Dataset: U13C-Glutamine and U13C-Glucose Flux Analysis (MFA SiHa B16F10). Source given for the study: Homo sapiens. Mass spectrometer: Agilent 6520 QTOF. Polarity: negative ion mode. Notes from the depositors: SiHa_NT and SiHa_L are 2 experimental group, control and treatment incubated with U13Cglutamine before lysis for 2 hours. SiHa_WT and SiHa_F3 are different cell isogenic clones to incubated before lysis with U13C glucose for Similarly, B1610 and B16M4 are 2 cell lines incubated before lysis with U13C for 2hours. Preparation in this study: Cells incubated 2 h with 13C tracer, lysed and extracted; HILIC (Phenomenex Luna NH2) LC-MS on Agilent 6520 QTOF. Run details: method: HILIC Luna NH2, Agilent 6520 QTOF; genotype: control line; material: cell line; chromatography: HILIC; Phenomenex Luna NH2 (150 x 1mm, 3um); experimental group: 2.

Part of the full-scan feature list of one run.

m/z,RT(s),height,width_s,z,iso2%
544.846,1410,1.4e3,219,-,-
726.787,1411,1.1e3,67,-,-
175.956,1411,9.3e2,14,-,-
561.814,1412,1.3e3,60,-,-
672.763,1412,8.9e2,8,-,-
254.952,1413,1.0e3,8,-,-
664.783,1413,8.6e2,19,-,-
622.822,1414,2.7e3,258,-,-
459.829,1414,1.1e3,18,-,-
416.269,1414,9.1e2,59,-,-
254.906,1415,2.3e3,49,-,-
433.299,1415,9.0e2,6,-,-
195.030,1416,1.4e3,21,-,-
208.071,1416,1.3e3,160,-,-
742.757,1416,1.0e3,40,-,-
422.864,1416,1.0e3,46,-,-
708.775,1416,9.4e2,120,-,-
864.739,1417,1.3e3,76,-,-
196.993,1417,8.9e2,22,-,-
350.861,1418,2.1e3,27,-,-
562.834,1418,9.6e2,19,-,-
332.886,1418,9.5e2,9,-,-
317.893,1419,1.3e3,40,-,-
514.946,1419,1.3e3,53,-,-
340.892,1419,1.1e3,8,-,-
285.095,1419,1.0e3,16,-,-
150.940,1419,8.5e2,10,-,-
273.882,1420,1.7e3,9,-,-
312.983,1420,1.4e3,28,-,-
561.804,1420,1.1e3,13,-,-
216.918,1420,8.6e2,54,-,-
431.832,1421,1.4e3,5,-,-
576.826,1421,1.0e3,11,-,-
459.828,1423,1.4e3,12,-,-
193.054,1423,1.2e3,39,-,-
332.880,1423,9.6e2,10,-,-
433.295,1424,1.5e3,67,-,-
742.757,1424,1.0e3,93,-,-
285.098,1424,9.4e2,32,-,-
374.856,1425,1.3e3,25,-,-
674.789,1425,9.5e2,15,-,-
263.106,1425,9.2e2,12,-,-
759.769,1427,1.9e3,262,-,-
195.034,1427,1.3e3,25,-,-
562.828,1427,9.7e2,23,-,-
576.819,1427,9.4e2,22,-,-
362.899,1427,9.1e2,35,-,-
516.799,1428,1.5e3,6,-,-
195.031,1428,1.5e3,13,-,-
350.907,1428,1.1e3,12,-,-
699.794,1429,1.5e3,77,-,-
340.895,1429,1.2e3,57,-,-
198.955,1430,1.2e3,85,-,-
550.769,1430,1.2e3,36,-,-
624.819,1430,9.4e2,150,-,-
674.801,1431,9.8e2,6,-,-
252.923,1431,9.4e2,28,-,-
210.917,1432,2.8e3,113,-,-
176.925,1432,2.5e3,18,-,-
350.863,1432,2.4e3,47,-,-
177.040,1432,1.2e3,45,-,-
320.885,1432,1.1e3,40,-,-
176.978,1433,1.2e3,12,-,-
863.744,1433,9.2e2,195,-,-
186.974,1434,2.5e3,176,-,-
778.773,1434,1.2e3,139,-,-
434.972,1434,1.1e3,53,-,-
702.800,1434,1.0e3,34,-,-
175.956,1434,9.5e2,35,-,-
339.897,1435,2.6e3,71,-,-
381.903,1435,9.9e2,5,-,-
690.769,1435,8.5e2,29,-,-
760.767,1436,2.6e3,276,-,-
658.791,1436,2.1e3,293,-,-
374.857,1436,1.2e3,7,-,-
265.005,1436,1.1e3,21,-,-
837.746,1436,8.9e2,90,-,-
295.894,1436,8.6e2,7,-,-
174.059,1437,2.0e3,52,-,-
604.813,1437,1.3e3,155,-,-
701.798,1437,1.3e3,255,-,-
648.809,1437,8.6e2,45,-,-
699.794,1438,1.6e3,152,-,-
762.765,1438,1.3e3,156,-,-
214.914,1439,2.8e3,60,-,-
442.870,1439,2.8e3,309,1,-
176.974,1439,1.3e3,13,-,-
736.767,1439,1.1e3,77,-,-
379.908,1440,1.8e3,128,-,-
312.988,1440,1.3e3,11,-,-
307.080,1440,1.1e3,118,-,-
516.849,1440,9.1e2,7,-,-
270.935,1440,8.8e2,24,-,-
176.894,1441,2.6e3,23,-,-
376.856,1441,1.1e3,23,-,-
114.928,1441,8.9e2,74,-,-
516.798,1442,1.4e3,9,-,-
864.738,1442,1.2e3,180,1,-
683.790,1443,1.8e3,222,-,-
623.822,1443,1.3e3,163,-,-
141.016,1443,9.1e2,34,-,-
358.880,1444,2.2e3,212,-,-
621.824,1444,1.7e3,196,-,-
438.884,1444,1.0e3,48,-,-
196.993,1445,8.8e2,17,-,-
700.797,1446,2.4e3,266,-,-
285.048,1446,1.5e3,17,-,-
786.760,1446,1.2e3,113,-,-
134.972,1447,1.7e3,226,-,-
674.783,1447,8.4e2,7,-,-
273.885,1448,1.7e3,29,-,-
233.046,1448,1.5e3,25,-,-
543.853,1448,9.2e2,18,-,-
492.800,1449,1.1e3,40,-,-
562.833,1449,1.1e3,10,-,-
276.881,1450,1.5e3,87,-,-
192.070,1450,1.1e3,51,-,-
698.763,1450,9.9e2,34,-,-
146.029,1450,9.5e2,80,-,-
551.817,1451,1.4e3,78,-,-
684.787,1451,1.3e3,215,-,-
286.912,1451,1.2e3,126,-,-
295.892,1451,8.9e2,11,-,-
761.767,1452,1.7e3,268,-,-
116.929,1453,2.3e3,47,-,-
362.896,1453,9.5e2,10,-,-
516.821,1454,1.5e3,13,-,-
276.928,1454,1.3e3,47,-,-
285.098,1454,1.2e3,39,-,-
193.055,1454,1.0e3,48,-,-
152.932,1454,1.0e3,60,-,-
428.838,1454,9.8e2,38,-,-
340.898,1455,1.1e3,11,-,-
120.038,1455,9.4e2,20,-,-
233.042,1456,1.4e3,8,-,-
317.891,1456,1.3e3,8,-,-
212.920,1456,9.1e2,9,-,-
379.907,1457,1.7e3,7,-,-
538.799,1457,9.4e2,8,-,-
277.120,1458,8.4e2,27,-,-
340.895,1459,1.3e3,22,-,-
598.821,1459,1.2e3,72,-,-
593.781,1459,1.1e3,86,-,-
717.760,1459,9.3e2,83,-,-
681.792,1461,2.2e3,241,-,-
400.858,1461,1.5e3,9,-,-
195.030,1461,1.2e3,27,-,-
168.963,1461,1.2e3,107,-,-
264.008,1462,1.3e3,63,-,-
702.798,1462,1.0e3,42,-,-
561.816,1463,1.2e3,52,-,-
516.848,1463,1.2e3,5,-,-
362.899,1463,1.1e3,5,-,-
381.906,1464,1.1e3,59,-,-
654.753,1464,9.5e2,8,-,-
265.008,1464,8.7e2,16,-,-
417.869,1465,9.2e2,34,-,-
422.859,1465,8.6e2,28,-,-
283.266,1465,8.5e2,8,-,-
672.755,1466,1.1e3,51,-,-
255.235,1466,1.0e3,10,-,-
498.850,1466,9.7e2,28,-,-
735.770,1467,1.3e3,193,-,-
538.805,1467,1.1e3,228,-,-
674.790,1467,1.1e3,22,-,-
308.082,1468,1.1e3,82,-,-
555.814,1468,9.3e2,22,-,-
376.859,1468,8.9e2,34,-,-
452.822,1468,8.8e2,46,-,-
641.783,1468,8.6e2,45,-,-
175.956,1468,8.6e2,8,-,-
353.858,1469,2.8e3,219,-,-
339.897,1469,2.6e3,35,-,-
314.878,1469,1.7e3,19,-,-
177.040,1469,1.4e3,24,-,-
839.743,1469,1.1e3,104,1,-
168.961,1469,9.0e2,10,-,-
434.976,1470,1.2e3,15,-,-
356.993,1471,1.9e3,11,-,-
273.884,1471,1.6e3,56,-,-
551.822,1471,1.4e3,12,-,-
882.746,1471,8.7e2,49,-,-
560.806,1472,2.5e3,286,-,-
176.895,1472,2.4e3,51,-,-
595.790,1472,1.9e3,14,-,-
174.058,1472,1.8e3,11,-,-
320.888,1472,1.1e3,47,-,-
559.808,1473,1.3e3,136,-,-
736.768,1473,1.1e3,60,-,-
674.796,1473,1.0e3,22,1,-
543.848,1473,9.4e2,68,-,-
416.269,1473,8.7e2,15,-,-
260.919,1474,2.4e3,177,-,-
350.864,1474,2.2e3,31,-,-
285.049,1474,1.7e3,25,-,-
134.972,1474,1.6e3,26,-,-
362.895,1474,9.0e2,14,-,-
432.261,1474,9.0e2,17,-,-
659.791,1474,8.7e2,109,-,-
196.994,1474,8.5e2,12,-,-
639.783,1475,2.4e3,294,-,-
551.812,1475,1.5e3,9,-,-
804.767,1475,1.1e3,186,1,60
581.814,1476,1.7e3,233,-,-
254.957,1476,1.5e3,47,-,-
611.793,1476,8.4e2,46,-,-
176.927,1477,2.3e3,38,-,-
521.846,1477,1.5e3,162,-,-
150.937,1477,1.2e3,29,-,-
168.964,1477,1.2e3,32,-,-
374.856,1478,1.2e3,21,-,-
576.826,1478,9.0e2,10,-,-
459.830,1479,1.4e3,88,-,-
275.107,1479,1.3e3,83,-,-
196.991,1479,8.5e2,15,-,-
312.985,1480,1.6e3,37,-,-
233.043,1480,1.5e3,27,-,-
562.829,1480,9.6e2,29,-,-
340.895,1481,1.1e3,11,-,-
418.871,1481,8.6e2,16,-,-
270.885,1482,2.1e3,10,-,-
317.896,1482,1.3e3,9,-,-
138.936,1483,2.4e3,215,-,-
612.786,1483,2.4e3,215,-,-
175.957,1483,9.8e2,28,-,-
253.021,1484,2.0e3,133,-,-
438.884,1484,1.0e3,27,-,-
555.812,1484,8.6e2,24,-,-
664.780,1486,1.1e3,45,-,-
285.048,1487,1.5e3,31,-,-
637.785,1488,2.1e3,288,-,-
630.794,1488,1.4e3,160,1,-
374.851,1489,1.3e3,8,-,-
837.747,1489,9.7e2,174,-,-
417.876,1489,8.7e2,25,-,-
654.762,1490,8.8e2,17,-,-
709.775,1490,8.7e2,156,-,-
576.820,1491,9.6e2,126,-,-
379.908,1493,1.7e3,60,-,-
350.911,1494,1.1e3,13,-,-
742.764,1494,1.0e3,13,-,-
434.975,1494,1.0e3,7,-,-
362.897,1494,9.7e2,13,-,-
698.761,1495,1.3e3,56,-,-
177.039,1495,1.2e3,10,-,-
786.755,1495,1.1e3,36,-,-
492.804,1495,1.1e3,41,-,-
350.862,1496,1.6e3,7,-,-
374.855,1497,1.0e3,7,-,-
582.813,1498,1.0e3,51,-,-
735.764,1498,9.9e2,10,-,-
428.839,1499,9.8e2,71,-,-
593.780,1500,1.1e3,55,-,-
598.821,1503,1.3e3,64,-,-
942.717,1503,8.4e2,127,-,-
379.912,1504,1.4e3,10,-,-
702.793,1504,9.3e2,17,-,-
193.054,1504,9.0e2,14,-,-
654.750,1504,8.7e2,15,-,-
320.886,1505,1.2e3,28,-,-
120.037,1505,9.7e2,14,-,-
734.769,1506,2.2e3,280,-,-
314.883,1506,1.7e3,43,-,-
400.862,1506,1.5e3,166,-,-
275.106,1506,1.3e3,14,-,-
150.938,1506,1.1e3,28,-,-
562.818,1506,1.1e3,24,-,-
195.910,1507,2.5e3,13,-,-
176.927,1507,2.4e3,17,-,-
176.974,1507,1.3e3,19,-,-
434.970,1507,1.3e3,51,-,-
726.786,1507,1.2e3,124,-,-
422.863,1507,9.1e2,62,-,-
198.956,1508,1.0e3,17,-,-
270.882,1509,2.1e3,45,-,-
350.861,1509,1.9e3,30,-,-
350.910,1510,1.2e3,7,-,-
449.292,1510,1.0e3,9,-,-
376.861,1510,9.3e2,25,-,-
702.801,1513,9.1e2,34,-,-
134.972,1514,1.4e3,84,-,-
690.765,1514,9.0e2,95,-,-
449.286,1514,8.5e2,10,-,-
254.955,1515,1.6e3,42,-,-
340.895,1515,1.2e3,34,-,-
778.777,1515,8.7e2,44,-,-
664.781,1515,8.5e2,86,-,-
657.792,1516,2.8e3,288,-,-
317.891,1517,1.7e3,91,-,-
561.811,1517,1.2e3,21,-,-
286.910,1517,1.1e3,11,-,-
193.053,1517,1.1e3,25,-,-
312.987,1518,1.7e3,47,-,-
198.954,1518,9.7e2,35,-,-
611.789,1518,8.4e2,65,-,-
254.906,1519,2.6e3,60,-,-
381.902,1519,1.0e3,22,-,-
452.820,1519,8.9e2,64,-,-
174.059,1521,1.8e3,53,-,-
168.964,1521,1.3e3,50,-,-
330.903,1521,1.0e3,14,-,-
275.107,1522,1.4e3,51,-,-
614.784,1522,1.3e3,159,-,-
597.821,1524,1.4e3,79,-,-
514.947,1524,1.1e3,105,-,-
358.880,1525,2.1e3,104,-,-
516.816,1525,1.5e3,12,-,-
417.870,1525,1.1e3,63,-,-
690.760,1525,9.1e2,9,-,-
150.935,1526,9.6e2,12,-,-
561.817,1529,1.0e3,25,-,-
459.830,1530,1.3e3,80,1,-
434.974,1530,1.1e3,6,-,-
392.851,1530,9.9e2,89,-,-
478.838,1531,1.7e3,274,-,-
674.788,1531,1.1e3,75,1,-
698.754,1531,1.1e3,16,-,-
308.079,1531,1.0e3,38,-,-
778.773,1531,9.9e2,57,-,-
340.894,1532,1.2e3,43,-,-
237.090,1533,2.2e3,5,-,-
1033.986,1533,2.2e3,5,-,-
141.016,1533,1.8e3,4,-,-
157.122,1533,1.4e3,15,-,-
150.936,1535,1.3e3,25,-,-
176.975,1535,1.2e3,12,-,-
449.291,1535,1.2e3,66,-,-
631.792,1536,9.2e2,22,-,-
432.834,1537,1.9e3,124,-,-
175.956,1537,1.0e3,49,-,-
330.900,1537,9.7e2,23,-,-
286.913,1537,9.1e2,7,-,-
195.031,1538,1.6e3,108,-,-
374.855,1538,1.2e3,48,-,-
116.929,1539,2.2e3,169,-,-
176.929,1540,2.0e3,10,-,-
838.744,1540,1.4e3,265,-,-
276.927,1540,1.2e3,33,-,-
786.758,1540,1.1e3,34,-,-
555.814,1540,8.5e2,32,-,-
137.937,1541,2.8e3,328,-,-
908.056,1542,1.8e3,5,-,-
141.016,1542,1.7e3,6,-,-
605.997,1543,2.6e3,4,-,-
780.028,1543,1.0e3,6,-,-
762.766,1543,1.0e3,70,-,-
373.865,1543,8.6e2,111,-,-
559.808,1544,1.3e3,116,-,-
208.071,1544,9.4e2,6,-,-
516.814,1545,1.7e3,29,-,-
716.760,1545,1.4e3,206,-,-
735.773,1545,1.2e3,13,-,-
350.909,1545,1.1e3,31,-,-
285.096,1546,1.3e3,51,-,-
285.047,1547,1.7e3,74,-,-
597.813,1548,1.3e3,15,-,-
312.989,1549,1.6e3,8,-,-
314.883,1549,1.6e3,23,-,-
233.044,1549,1.6e3,33,-,-
654.753,1549,8.7e2,30,-,-
726.794,1550,9.6e2,12,-,-
698.758,1551,1.1e3,48,-,-
882.745,1551,9.0e2,56,1,-
216.918,1551,9.0e2,16,-,-
350.860,1552,2.0e3,34,-,-
210.919,1553,1.7e3,28,-,-
176.977,1553,1.3e3,30,-,-
702.799,1553,9.6e2,17,-,-
373.868,1553,8.5e2,10,-,-
538.804,1554,1.2e3,67,-,-
742.757,1554,1.0e3,60,-,-
492.801,1555,1.5e3,117,-,-
293.043,1555,8.4e2,6,-,-
196.990,1556,8.6e2,15,-,-
254.906,1557,2.5e3,76,-,-
254.957,1557,1.2e3,7,-,-
390.964,1557,8.7e2,81,-,-
1030.013,1559,2.2e3,5,-,-
196.994,1559,1.0e3,101,-,-
786.755,1559,9.8e2,64,-,-
422.859,1560,9.7e2,7,-,-
702.790,1560,8.9e2,7,-,-
655.794,1562,2.5e3,283,-,-
672.754,1562,1.5e3,139,-,-
254.955,1562,1.2e3,5,-,-
320.887,1562,1.2e3,64,-,-
521.846,1562,1.1e3,38,-,-
717.760,1562,8.8e2,53,-,-
593.780,1563,1.5e3,80,-,-
307.079,1563,9.0e2,45,-,-
295.890,1564,1.3e3,91,-,-
674.791,1564,1.2e3,41,-,-
561.811,1564,1.1e3,16,-,-
374.855,1564,1.1e3,6,-,-
265.004,1564,1.0e3,19,-,-
350.910,1565,1.2e3,19,-,-
623.825,1565,9.9e2,20,-,-
1030.011,1566,2.5e3,8,-,-
283.265,1566,2.2e3,5,-,-
237.090,1566,2.1e3,7,-,-
